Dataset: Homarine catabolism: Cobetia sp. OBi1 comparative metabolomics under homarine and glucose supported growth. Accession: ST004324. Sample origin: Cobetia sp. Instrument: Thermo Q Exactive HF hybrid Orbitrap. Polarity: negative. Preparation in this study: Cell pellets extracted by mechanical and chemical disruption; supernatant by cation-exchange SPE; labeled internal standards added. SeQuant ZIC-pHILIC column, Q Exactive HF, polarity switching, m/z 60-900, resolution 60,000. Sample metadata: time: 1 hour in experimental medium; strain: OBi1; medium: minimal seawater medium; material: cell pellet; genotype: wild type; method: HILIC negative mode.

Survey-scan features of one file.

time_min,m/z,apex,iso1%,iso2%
5.15,61.005,3.2e4,-,-
5.16,97.998,5.3e4,-,-
5.16,138.030,3.1e4,-,-
5.16,96.019,3.1e4,-,-
5.16,120.019,2.9e4,-,-
5.16,142.050,2.9e4,-,-
5.16,276.932,2.9e4,-,-
5.18,336.898,5.5e4,-,-
5.18,227.083,4.2e4,-,-
5.18,112.050,3.7e4,-,-
5.20,99.019,2.0e5,-,-
5.20,76.987,1.9e5,-,-
5.20,232.924,1.5e5,-,-
5.20,194.939,1.4e5,-,-
5.20,310.902,1.2e5,24,-
5.20,108.019,8.6e4,-,-
5.20,84.019,5.5e4,-,-
5.20,334.027,5.0e4,-,-
5.20,241.217,3.7e4,-,-
5.20,84.027,3.5e4,-,-
5.20,172.007,3.5e4,-,-
5.20,437.086,3.2e4,-,-
5.20,185.082,3.2e4,-,-
5.21,93.008,9.1e4,-,-
5.21,292.891,5.9e4,-,-
5.23,69.008,8.4e4,-,-
5.23,61.009,3.6e4,-,-
5.23,119.035,3.1e4,-,-
5.23,190.073,2.9e4,-,-
5.24,195.905,3.9e4,-,-
5.26,214.079,2.3e5,13,-
5.26,173.957,1.8e5,17,-
5.26,313.931,6.7e4,-,-
5.26,208.934,6.6e4,-,-
5.26,155.946,4.3e4,-,-
5.28,137.939,6.9e4,-,-
5.28,94.996,4.6e4,-,-
5.28,117.055,4.4e4,-,-
5.29,231.044,3.2e4,-,-
5.31,212.016,5.5e4,-,-
5.31,171.102,3.2e4,-,-
5.31,326.187,3.2e4,-,-
5.31,285.271,2.9e4,-,-
5.33,145.013,3.5e4,-,-
5.34,249.977,2.0e5,-,-
5.34,174.954,1.1e5,-,-
5.34,61.998,1.0e5,-,-
5.34,130.050,9.2e4,-,-
5.34,211.277,5.9e4,-,-
5.34,258.921,4.7e4,-,-
5.34,312.172,3.2e4,-,-
5.34,84.044,3.1e4,-,-
5.36,281.248,1.8e5,-,-
5.36,123.901,1.0e5,-,-
5.36,172.062,9.6e4,-,-
5.36,198.078,8.6e4,-,-
5.36,187.062,5.6e4,-,-
5.36,119.060,5.2e4,-,-
5.36,156.056,5.2e4,-,-
5.36,108.038,3.9e4,-,-
5.37,112.039,3.2e4,-,-
5.39,66.008,1.8e5,-,-
5.39,95.024,1.8e5,-,-
5.39,124.050,1.8e5,-,-
5.39,138.066,1.3e5,-,-
5.39,108.055,1.2e5,-,-
5.39,175.062,1.0e5,-,-
5.39,173.082,1.0e5,-,-
5.39,93.008,8.9e4,-,-
5.39,189.077,8.6e4,-,-
5.39,135.067,8.6e4,-,-
5.39,149.046,8.5e4,-,-
5.39,146.071,8.1e4,-,-
5.39,162.066,8.0e4,-,-
5.39,190.073,7.4e4,-,-
5.39,162.078,6.8e4,-,-
5.39,161.082,6.2e4,-,-
5.39,123.066,5.7e4,-,-
5.39,174.078,5.4e4,-,-
5.39,185.082,4.7e4,-,-
5.39,98.035,3.5e4,-,-
5.39,164.046,3.0e4,-,-
5.41,105.045,2.6e5,-,-
5.41,133.051,2.3e5,-,-
5.41,136.051,2.3e5,-,-
5.41,130.040,2.1e5,-,-
5.41,121.051,2.1e5,-,-
5.41,110.035,2.0e5,-,-
5.41,148.051,1.8e5,-,-
5.41,131.035,1.7e5,-,-
5.41,118.040,1.7e5,-,-
5.41,186.078,1.6e5,-,-
5.41,171.067,1.6e5,-,-
5.41,150.066,1.6e5,-,-
5.41,147.067,1.5e5,-,-
5.41,122.035,1.4e5,-,-
5.41,157.051,1.4e5,-,-
5.41,90.009,1.1e5,-,-
5.41,107.024,1.0e5,-,-
5.41,144.056,9.5e4,-,-
